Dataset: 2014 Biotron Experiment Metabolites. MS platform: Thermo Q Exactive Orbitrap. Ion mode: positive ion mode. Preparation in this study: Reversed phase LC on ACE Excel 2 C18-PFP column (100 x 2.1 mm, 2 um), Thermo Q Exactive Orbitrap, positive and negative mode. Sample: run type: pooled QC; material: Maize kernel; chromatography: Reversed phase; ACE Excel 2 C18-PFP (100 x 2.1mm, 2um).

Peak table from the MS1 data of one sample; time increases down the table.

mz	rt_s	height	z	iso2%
96.003	14	5.2e4	-	-
98.024	14	4.9e4	-	-
171.138	14	1.4e5	-	-
159.102	14	7.5e4	-	-
134.072	14	7.2e4	-	-
183.138	14	5.2e4	-	-
131.107	14	4.7e4	-	-
125.060	15	2.9e5	-	-
155.143	15	5.8e4	-	-
115.058	15	5.6e4	-	-
139.076	15	2.3e5	-	-
123.117	15	8.7e4	-	-
89.060	15	6.1e4	-	-
173.082	15	5.0e4	-	-
165.088	15	5.0e4	-	-
211.984	15	4.9e4	-	-
104.035	16	2.9e5	-	-
141.055	16	2.0e5	-	-
121.039	16	6.0e4	-	-
136.051	16	5.7e4	-	-
155.045	16	4.4e4	-	-
173.118	16	4.4e4	-	-
116.002	16	4.3e4	-	-
169.159	16	4.3e4	-	-
204.967	16	9.2e4	-	-
115.039	17	1.9e5	-	-
94.006	17	1.6e5	-	-
159.065	17	9.8e4	-	-
153.128	17	7.8e4	-	-
109.029	17	4.9e4	-	-
103.076	17	4.9e4	-	-
139.112	17	1.7e5	-	-
138.055	17	9.5e4	-	-
128.035	17	7.5e4	-	-
100.059	17	4.6e4	-	-
183.102	17	4.4e4	-	-
70.013	17	2.9e5	-	-
112.051	17	2.0e5	-	-
135.067	17	8.7e4	-	-
203.034	18	7.4e4	-	-
103.040	18	1.0e5	-	-
125.035	18	8.6e4	-	-
202.996	18	5.9e4	-	-
120.024	19	2.4e5	-	-
185.117	19	5.4e4	-	-
159.988	19	4.9e4	-	-
145.122	19	5.4e4	-	-
138.055	20	1.0e5	-	-
181.993	20	4.4e4	-	-
121.040	20	6.3e4	-	-
97.029	20	4.5e5	-	-
176.972	20	3.9e5	-	-
129.055	20	3.7e5	-	-
120.077	20	7.3e4	-	-
131.045	20	6.7e4	-	-
143.034	20	4.9e4	-	-
147.992	20	4.5e4	-	-
92.524	23	7.8e4	-	-
129.982	23	7.5e4	-	-
81.016	23	6.5e4	-	-
116.053	23	6.0e4	-	-
155.034	23	4.4e4	-	-
157.993	23	2.8e5	-	-
157.974	23	1.7e5	-	-
148.019	23	1.6e5	-	-
177.980	24	3.1e5	-	-
120.024	24	2.3e5	-	-
113.024	25	3.6e5	-	-
138.035	25	5.1e4	-	-
149.941	25	4.6e4	-	-
122.020	25	5.7e5	-	-
157.050	25	1.6e5	-	-
88.526	25	9.3e4	-	-
79.520	25	8.8e4	-	-
100.051	25	8.8e4	-	-
127.087	25	6.6e4	-	-
143.978	26	8.1e4	-	-
160.970	26	5.6e4	-	-
81.015	26	4.5e4	-	-
117.022	26	6.2e4	-	-
120.024	27	2.2e5	-	-
168.025	27	1.1e5	-	-
125.024	27	9.6e4	-	-
195.968	27	1.2e5	-	-
136.076	27	6.4e4	-	-
114.030	27	1.6e5	-	-
138.055	28	8.4e4	-	-
127.087	28	5.6e4	-	-
112.051	29	1.4e5	-	-
145.050	29	7.4e4	-	-
152.071	30	4.7e4	-	-
163.965	30	1.3e5	-	-
140.982	30	1.2e5	-	-
145.954	31	7.1e4	-	-
138.055	32	7.9e4	-	-
127.087	32	6.0e4	-	-
81.521	32	2.4e5	-	-
140.030	33	1.2e5	-	-
217.960	33	5.7e4	-	-
200.972	34	2.3e5	-	-
176.981	34	1.3e5	-	-
256.908	34	9.0e4	-	-
176.014	34	8.7e4	-	-
102.021	34	8.4e4	-	-
139.050	34	6.5e4	-	-
228.914	34	5.7e4	-	-
141.978	34	2.3e5	-	-
157.086	34	1.3e5	-	-
142.026	34	7.7e4	-	-
90.020	34	4.8e4	-	-
218.958	34	4.5e4	-	-
156.042	35	1.8e5	-	-
106.993	35	7.8e4	-	-
98.985	35	3.7e5	-	-
154.993	35	6.6e4	-	-
210.951	35	4.9e4	-	-
90.948	35	4.3e4	-	-
164.948	36	3.0e5	-	-
118.962	36	8.2e4	-	-
134.958	36	8.1e4	-	-
196.933	36	6.1e4	-	-
187.964	36	1.1e5	-	-
93.016	36	9.2e4	-	-
99.004	36	3.5e5	-	-
194.944	36	8.4e4	-	-
101.000	38	2.0e5	-	-
138.986	38	1.3e5	-	-
114.972	38	1.2e5	-	-
170.973	38	6.6e4	-	-
134.987	39	9.9e4	-	-
115.970	39	1.0e5	-	-
148.028	39	1.0e5	-	-
110.009	40	5.3e5	1	12
123.014	40	4.4e5	-	-
132.999	40	4.2e5	1	12
144.961	40	3.6e5	-	-
129.021	40	3.5e5	-	-
151.009	40	3.5e5	1	11
86.994	40	3.2e5	1	14
124.015	40	3.1e5	-	-
169.046	40	1.9e5	-	-
156.015	40	1.6e5	-	-
174.025	40	1.2e5	-	-
132.014	40	9.4e4	-	-
117.967	40	9.1e4	-	-
138.055	40	7.2e4	-	-
125.012	40	6.1e4	-	-
216.951	40	5.1e4	-	-
155.030	40	4.7e4	-	-
164.041	40	4.4e4	-	-
174.985	40	4.3e4	-	-
135.946	40	3.1e5	-	-
153.956	40	2.9e5	-	-
167.977	40	2.4e5	-	-
125.003	40	1.7e5	-	-
152.998	40	1.6e5	-	-
181.951	40	1.0e5	-	-
172.952	40	9.2e4	-	-
184.970	40	8.3e4	-	-
82.538	40	7.8e4	-	-
107.951	40	6.5e4	-	-
149.953	40	6.1e4	-	-
167.964	40	6.1e4	-	-
223.963	40	5.9e4	-	-
135.957	40	5.0e4	-	-
144.948	40	4.9e4	-	-
207.986	40	4.9e4	-	-
202.980	40	4.7e4	-	-
114.988	40	4.6e4	-	-
212.946	40	4.5e4	-	-
117.946	40	4.2e4	-	-
126.998	41	4.6e5	-	-
130.965	41	3.6e5	-	-
120.024	41	2.1e5	-	-
163.941	41	1.5e5	-	-
200.947	41	1.1e5	-	-
125.962	41	1.1e5	-	-
97.008	41	9.0e4	-	-
146.938	41	8.1e4	-	-
144.992	41	6.0e4	-	-
158.977	41	5.7e4	-	-
154.993	41	7.9e4	-	-
214.918	41	6.4e4	-	-
255.945	41	4.4e4	-	-
157.086	42	1.4e5	-	-
204.957	42	9.2e4	-	-
154.980	42	6.1e4	-	-
160.181	43	3.1e5	-	-
193.974	43	2.3e5	-	-
209.946	43	6.4e4	-	-
80.949	43	4.6e4	-	-
288.922	43	3.4e5	-	-
142.948	43	2.8e5	-	-
236.907	43	1.9e5	-	-
164.930	43	1.4e5	-	-
174.113	43	9.1e4	-	-
304.894	43	8.8e4	-	-
105.103	43	5.1e4	-	-
362.926	43	4.7e4	-	-
142.098	44	3.2e5	1	-
89.108	44	1.0e5	-	-
160.097	44	9.6e4	-	-
356.909	44	8.6e4	-	-
127.084	44	8.5e4	-	-
294.939	44	8.4e4	-	-
198.957	44	7.8e4	-	-
188.128	44	5.1e4	-	-
200.953	44	4.5e4	-	-
186.930	44	5.8e4	-	-
176.092	44	4.9e4	-	-
244.915	44	4.8e4	-	-
116.082	44	4.3e4	-	-
190.107	44	4.2e4	-	-
124.097	45	4.6e4	-	-
168.920	45	1.4e5	-	-
126.055	45	1.2e5	-	-
175.144	45	5.5e4	-	-
142.098	46	1.8e5	-	-
135.102	46	9.4e4	-	-
298.877	46	7.1e4	-	-
157.086	46	1.2e5	-	-
282.905	46	1.0e5	-	-
126.028	46	6.7e4	-	-
218.915	46	5.2e4	-	-
250.939	46	5.1e4	-	-
350.893	46	4.3e4	-	-
127.087	47	4.9e4	-	-
120.024	47	1.1e5	-	-
255.944	47	4.6e4	-	-
232.928	48	1.4e5	-	-
248.900	48	9.3e4	-	-
271.917	48	5.5e4	-	-
176.140	49	1.5e5	-	-
214.918	49	6.6e4	-	-
140.071	49	4.4e4	-	-
136.076	49	4.7e4	-	-
217.960	50	4.5e4	-	-
96.045	50	9.4e4	-	-
228.914	50	4.6e4	-	-
91.028	51	1.6e5	-	-
94.006	51	4.5e4	-	-
120.024	51	1.8e5	-	-
138.986	51	1.1e5	-	-
106.993	51	8.5e4	-	-
140.034	51	4.8e4	-	-
126.999	52	5.0e5	-	-
70.013	52	2.4e5	-	-
93.016	52	8.7e4	-	-
107.951	52	6.1e4	-	-
97.008	52	1.0e5	-	-
154.993	52	7.6e4	-	-
129.055	53	2.2e5	-	-
186.956	53	2.0e5	-	-
167.977	53	2.0e5	-	-
125.003	53	1.9e5	-	-
157.993	53	1.8e5	-	-
126.055	53	1.6e5	-	-
176.981	53	1.3e5	-	-
157.050	53	1.3e5	-	-
157.086	53	1.1e5	-	-
162.998	53	1.1e5	-	-
123.045	53	1.0e5	-	-
119.010	53	9.7e4	-	-
194.944	53	8.8e4	-	-
125.024	53	6.1e4	-	-
99.004	53	3.9e5	-	-
144.961	53	3.4e5	-	-
153.956	53	3.1e5	-	-
124.015	53	2.4e5	-	-
85.029	53	1.9e5	-	-
101.000	53	1.9e5	-	-
87.045	53	1.9e5	-	-
141.978	53	1.7e5	-	-
163.941	53	1.6e5	-	-
115.039	53	1.3e5	-	-
137.987	53	1.1e5	-	-
115.970	53	1.1e5	-	-
125.962	53	1.0e5	-	-
140.982	53	9.4e4	-	-
118.962	53	6.4e4	-	-
199.997	53	5.9e4	-	-
196.933	53	5.4e4	-	-
135.957	53	4.3e4	-	-
158.961	53	5.3e5	-	-
135.946	53	3.4e5	-	-
152.998	53	1.6e5	-	-
181.951	53	1.1e5	-	-
90.020	53	4.5e4	-	-
139.039	54	8.8e4	-	-
153.998	54	4.9e5	-	-
130.982	54	4.7e5	-	-
158.977	54	2.4e5	-	-
181.993	54	1.1e5	-	-
130.966	54	4.4e5	-	-
139.067	54	3.6e5	-	-
173.052	54	1.7e5	-	-
76.040	54	1.2e5	-	-
117.086	54	7.8e4	-	-
153.055	54	5.2e4	-	-
92.524	54	4.4e4	-	-
149.961	55	4.1e5	-	-
167.972	55	2.1e5	-	-
177.956	55	1.7e5	-	-
171.996	55	6.7e4	-	-
170.997	55	8.3e4	-	-
138.055	55	7.0e4	-	-
170.982	55	6.3e4	-	-
194.013	55	4.3e4	-	-
163.977	56	6.1e5	-	-
173.029	56	3.7e5	-	-
155.030	56	2.8e5	-	-
149.003	56	2.2e5	-	-
181.988	56	2.1e5	-	-
114.030	56	1.3e5	-	-
181.033	56	9.9e4	-	-
205.003	56	9.6e4	-	-
128.951	56	9.4e4	-	-
180.034	56	9.0e4	-	-
154.982	56	7.5e4	-	-
160.013	56	5.4e4	-	-
224.964	56	5.1e4	-	-
173.985	56	4.8e5	1	12
116.986	56	4.7e5	-	-
196.009	56	4.3e5	-	-
187.008	56	3.7e5	-	-
129.031	56	3.2e5	-	-
99.045	56	3.1e5	-	-
158.013	56	2.9e5	-	-
164.030	56	2.1e5	-	-
162.992	56	1.8e5	-	-
113.035	56	1.3e5	-	-
214.004	56	9.8e4	-	-
119.019	56	9.1e4	-	-
123.004	56	8.8e4	-	-
183.029	56	5.8e4	-	-
205.012	56	5.3e4	-	-
134.997	56	4.5e5	-	-
164.985	56	1.3e5	-	-
178.964	56	9.0e4	-	-
184.026	56	5.9e4	-	-
142.035	56	4.4e4	-	-
161.009	57	1.3e5	-	-
95.032	57	3.2e5	-	-
127.035	57	3.0e5	-	-
138.031	57	1.9e5	-	-
139.018	57	1.5e5	-	-
121.008	57	1.0e5	-	-
125.039	57	9.0e4	-	-
132.959	57	4.3e5	-	-
136.035	57	2.9e5	-	-
170.009	57	2.6e5	-	-
126.990	57	8.5e4	-	-
113.019	58	4.6e5	-	-
134.040	58	9.2e4	-	-
200.040	58	8.2e4	-	-
129.982	58	5.4e4	-	-
177.980	58	3.4e5	-	-
97.029	58	3.0e5	-	-
190.988	58	2.4e5	-	-
115.015	58	2.1e5	-	-
111.040	58	1.6e5	-	-
108.537	58	1.6e5	-	-
190.996	58	1.3e5	-	-
154.045	58	9.6e4	-	-
176.023	58	9.4e4	-	-
138.035	58	7.6e4	-	-
157.018	58	7.4e4	-	-
211.984	58	7.1e4	-	-
153.007	58	6.0e4	-	-
186.993	58	5.7e4	-	-
181.002	58	5.3e4	-	-
191.996	58	5.1e4	-	-
165.042	58	5.1e4	-	-
250.939	58	5.1e4	-	-
213.979	58	4.9e4	-	-
219.006	58	4.6e4	-	-
181.057	58	4.5e4	-	-
289.927	58	4.4e4	-	-
166.029	58	4.3e4	-	-
185.023	59	3.3e5	-	-
186.024	59	2.3e5	-	-
203.034	59	1.3e5	-	-
168.025	59	1.1e5	-	-
188.020	59	9.0e4	-	-
158.017	59	5.8e4	-	-
273.955	59	4.5e4	-	-
174.004	59	4.4e4	-	-
82.027	59	3.9e5	-	-
111.024	59	1.7e5	-	-
119.082	59	4.8e5	-	-
86.027	59	3.5e5	-	-
97.534	59	3.0e5	-	-
81.521	59	2.1e5	-	-
91.028	59	1.8e5	-	-
106.540	59	1.4e5	-	-
163.046	59	8.9e4	-	-
200.996	60	2.2e5	-	-
214.019	60	7.9e4	-	-
144.983	60	4.8e4	-	-
140.030	60	1.3e5	-	-
